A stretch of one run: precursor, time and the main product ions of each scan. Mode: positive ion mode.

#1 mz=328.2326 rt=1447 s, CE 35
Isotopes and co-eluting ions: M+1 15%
['283.128','100'|'284.299','12']

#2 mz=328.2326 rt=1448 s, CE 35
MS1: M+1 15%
['283.096','100'|'284.123','13']

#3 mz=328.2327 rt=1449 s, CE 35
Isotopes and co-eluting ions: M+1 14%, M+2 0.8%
['283.140','100'|'284.280','12']

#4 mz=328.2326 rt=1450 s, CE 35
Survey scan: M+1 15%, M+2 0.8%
['283.154','100'|'284.167','12']

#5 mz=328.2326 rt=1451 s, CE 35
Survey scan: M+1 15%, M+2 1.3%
['283.169','100'|'284.262','13']

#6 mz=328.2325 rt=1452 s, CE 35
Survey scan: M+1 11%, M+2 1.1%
['283.149','100'|'284.172','12']

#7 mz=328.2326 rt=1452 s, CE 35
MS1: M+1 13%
['283.145','100'|'284.158','11']

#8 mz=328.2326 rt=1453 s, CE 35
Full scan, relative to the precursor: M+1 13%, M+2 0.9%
['283.091','100'|'284.220','12']

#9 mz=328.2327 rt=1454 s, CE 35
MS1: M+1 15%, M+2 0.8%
['283.157','100'|'284.266','10']

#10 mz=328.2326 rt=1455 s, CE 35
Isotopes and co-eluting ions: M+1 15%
['283.149','100'|'284.250','10']

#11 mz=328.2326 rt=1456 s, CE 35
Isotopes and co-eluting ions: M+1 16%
['283.152','100'|'284.264','13']

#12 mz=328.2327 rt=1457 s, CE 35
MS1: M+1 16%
['283.133','100'|'284.202','12']

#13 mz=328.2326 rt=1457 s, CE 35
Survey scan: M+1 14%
['283.151','100'|'284.157','11']

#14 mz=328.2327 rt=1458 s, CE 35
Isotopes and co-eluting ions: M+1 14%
['283.093','100'|'284.228','12']

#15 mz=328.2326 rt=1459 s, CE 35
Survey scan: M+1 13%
['283.188','100'|'284.301','12']

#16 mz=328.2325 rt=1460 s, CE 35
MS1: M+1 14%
['283.166','100'|'284.160','11']

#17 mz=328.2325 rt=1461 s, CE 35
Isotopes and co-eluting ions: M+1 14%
['283.168','100'|'284.190','11']

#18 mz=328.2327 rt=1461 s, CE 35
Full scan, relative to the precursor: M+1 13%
['283.160','100'|'284.252','12']

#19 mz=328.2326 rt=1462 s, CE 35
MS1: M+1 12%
['283.119','100'|'284.169','12']

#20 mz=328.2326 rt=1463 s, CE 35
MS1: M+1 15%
['283.121','100'|'284.219','14']

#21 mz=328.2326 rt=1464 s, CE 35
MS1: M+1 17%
['283.161','100'|'284.276','11']

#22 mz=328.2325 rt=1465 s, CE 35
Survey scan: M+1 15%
['283.178','100'|'284.259','12']

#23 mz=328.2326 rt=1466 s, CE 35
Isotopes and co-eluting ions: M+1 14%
['283.131','100'|'284.210','12']

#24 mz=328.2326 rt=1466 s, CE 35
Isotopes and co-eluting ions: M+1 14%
['283.173','100'|'284.193','11']

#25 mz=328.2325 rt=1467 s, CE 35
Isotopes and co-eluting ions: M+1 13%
['283.121','100'|'284.203','13']

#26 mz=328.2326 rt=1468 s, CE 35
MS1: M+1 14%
['283.108','100'|'284.126','12']

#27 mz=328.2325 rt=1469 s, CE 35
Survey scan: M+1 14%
['283.159','100'|'284.279','11']

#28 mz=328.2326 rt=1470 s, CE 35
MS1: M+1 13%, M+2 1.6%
['283.177','100'|'284.182','12']

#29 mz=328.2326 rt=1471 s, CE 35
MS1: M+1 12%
['283.138','100'|'284.137','12']

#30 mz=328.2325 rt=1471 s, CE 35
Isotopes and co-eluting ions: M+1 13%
['283.167','100'|'284.193','11']

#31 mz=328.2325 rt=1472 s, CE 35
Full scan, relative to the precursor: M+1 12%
['283.122','100'|'284.242','11']

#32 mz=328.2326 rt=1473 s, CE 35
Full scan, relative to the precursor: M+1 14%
['283.122','100'|'284.194','12']

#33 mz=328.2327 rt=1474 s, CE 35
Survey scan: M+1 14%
['283.184','100'|'284.206','11']

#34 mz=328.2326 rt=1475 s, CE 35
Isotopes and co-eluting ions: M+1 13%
['283.137','100'|'284.127','12']

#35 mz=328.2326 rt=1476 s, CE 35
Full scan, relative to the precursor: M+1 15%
['283.157','100'|'284.191','12']

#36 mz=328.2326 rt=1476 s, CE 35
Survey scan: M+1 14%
['283.167','100'|'284.287','12']

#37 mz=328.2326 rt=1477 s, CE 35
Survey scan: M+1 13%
['283.124','100'|'284.230','14']

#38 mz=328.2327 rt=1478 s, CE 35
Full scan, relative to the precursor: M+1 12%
['283.161','100'|'284.186','11']

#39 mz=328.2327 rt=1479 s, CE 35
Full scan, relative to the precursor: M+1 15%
['283.120','100'|'284.165','12']

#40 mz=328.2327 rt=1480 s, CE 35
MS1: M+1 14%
['283.107','100'|'284.117','12']

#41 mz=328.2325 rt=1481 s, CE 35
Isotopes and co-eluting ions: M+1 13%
['283.152','100'|'284.294','11']

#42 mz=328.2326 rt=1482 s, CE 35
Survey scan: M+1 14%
['283.111','100'|'284.130','13']

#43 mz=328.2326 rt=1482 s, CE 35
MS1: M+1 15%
['283.116','100'|'284.198','12']

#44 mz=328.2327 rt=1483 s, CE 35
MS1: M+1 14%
['283.095','100'|'284.134','12']

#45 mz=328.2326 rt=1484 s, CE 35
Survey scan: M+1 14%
['283.166','100'|'284.282','13']

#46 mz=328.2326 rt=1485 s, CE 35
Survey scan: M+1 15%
['283.162','100'|'284.168','11']

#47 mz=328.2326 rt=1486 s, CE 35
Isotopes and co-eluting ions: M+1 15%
['283.152','100'|'284.146','12']

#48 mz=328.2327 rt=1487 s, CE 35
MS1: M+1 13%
['283.168','100'|'284.275','11']

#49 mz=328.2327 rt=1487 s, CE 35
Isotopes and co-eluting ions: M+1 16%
['283.129','100'|'284.206','12']

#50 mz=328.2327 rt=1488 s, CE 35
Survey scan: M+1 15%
['283.163','100'|'284.183','12']

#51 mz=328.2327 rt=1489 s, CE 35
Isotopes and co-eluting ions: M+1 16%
['283.163','100'|'284.190','12']

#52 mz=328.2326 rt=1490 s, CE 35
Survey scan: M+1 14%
['283.182','100'|'284.157','12']

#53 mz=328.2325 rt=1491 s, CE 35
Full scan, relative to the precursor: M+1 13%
['283.115','100'|'284.235','12']

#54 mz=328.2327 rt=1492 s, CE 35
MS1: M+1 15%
['283.166','100'|'284.261','12']

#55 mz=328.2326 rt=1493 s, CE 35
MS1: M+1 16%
['283.087','100'|'284.130','13']

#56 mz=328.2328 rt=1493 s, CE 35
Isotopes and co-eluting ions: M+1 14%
['283.148','100'|'284.203','12']

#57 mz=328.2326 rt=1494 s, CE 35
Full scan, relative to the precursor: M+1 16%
['283.147','100'|'284.201','11']

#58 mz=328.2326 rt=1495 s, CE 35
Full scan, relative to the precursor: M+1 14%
['283.150','100'|'284.108','11']

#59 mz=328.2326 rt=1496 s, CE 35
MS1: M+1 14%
['283.186','100'|'284.278','12']

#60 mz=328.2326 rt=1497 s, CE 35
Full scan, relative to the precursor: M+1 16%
['283.161','100'|'284.270','10']

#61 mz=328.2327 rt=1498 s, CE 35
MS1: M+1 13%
['283.167','100'|'284.193','13']

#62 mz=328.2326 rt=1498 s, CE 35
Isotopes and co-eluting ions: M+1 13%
['283.136','100'|'284.198','13']

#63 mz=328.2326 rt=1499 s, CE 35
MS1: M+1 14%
['283.130','100'|'284.223','14']

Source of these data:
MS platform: LTQ-FT (Thermo Fisher Scientific)
This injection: blank or medium control
Study: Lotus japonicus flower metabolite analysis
